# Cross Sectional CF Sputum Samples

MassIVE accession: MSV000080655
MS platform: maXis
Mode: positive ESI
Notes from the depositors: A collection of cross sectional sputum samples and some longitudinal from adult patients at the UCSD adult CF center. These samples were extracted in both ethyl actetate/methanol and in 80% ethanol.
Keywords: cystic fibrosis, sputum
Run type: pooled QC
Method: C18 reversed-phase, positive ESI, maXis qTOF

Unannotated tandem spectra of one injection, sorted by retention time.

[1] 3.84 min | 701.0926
strong (>30%): 333.051 355.034
medium (5-30%): 334.053 356.037

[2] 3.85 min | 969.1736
strong (>30%): 333.050 659.098 660.101
medium (5-30%): 108.017 155.991 311.067 355.034 503.523 658.974 659.212 661.101 677.115 678.121 681.056

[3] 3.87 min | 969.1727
strong (>30%): 333.050 355.033 659.102
medium (5-30%): 237.036 334.706 336.060 412.989 512.016 515.706 660.086 660.243 665.122 687.102 894.987

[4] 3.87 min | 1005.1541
strong (>30%): 333.051 355.034
medium (5-30%): 150.034 306.962 334.052 335.044 357.102 371.016 536.944 601.093 659.098 660.093 687.096 999.439

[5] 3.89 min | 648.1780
strong (>30%): 333.048 334.050 337.093
medium (5-30%): 123.010 133.056 177.089 212.094 248.287 279.164 290.847 295.705 335.051 337.138 338.094

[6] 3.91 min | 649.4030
strong (>30%): 333.051 337.093 338.090
medium (5-30%): 133.057 144.048 173.088 188.079 313.137 333.118 337.158 383.743 463.015 494.967 594.846

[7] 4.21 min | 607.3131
strong (>30%): 278.175
medium (5-30%): 90.940 105.035 124.051 231.743 233.112 234.009 234.052 240.986 279.176 285.995 298.934 370.892 371.984

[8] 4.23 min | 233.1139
strong (>30%): 115.023 117.035 191.064 202.054 203.065 204.072 218.086
medium (5-30%): 103.021 129.041 165.044 178.052 189.045 205.075 217.077

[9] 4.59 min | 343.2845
strong (>30%): 240.213 241.217
medium (5-30%): 97.956 104.996 109.074 131.960 146.976 153.000 170.083 173.923 183.151 227.198 239.045 240.253

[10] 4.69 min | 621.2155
strong (>30%): 322.092
medium (5-30%): 123.867 188.158 217.062 232.076 287.908 316.926 323.095 324.092 327.187 338.993 358.941 374.999 536.957

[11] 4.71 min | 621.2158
strong (>30%): 322.092
medium (5-30%): 135.055 155.040 176.912 191.074 247.986 323.096 324.100 335.900 365.008 393.958 477.981 539.990 557.999

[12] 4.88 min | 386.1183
strong (>30%): 229.088 231.104
medium (5-30%): 60.002 106.032 108.008 108.065 123.956 215.070 220.840 230.097 245.086 263.067 305.133 386.120
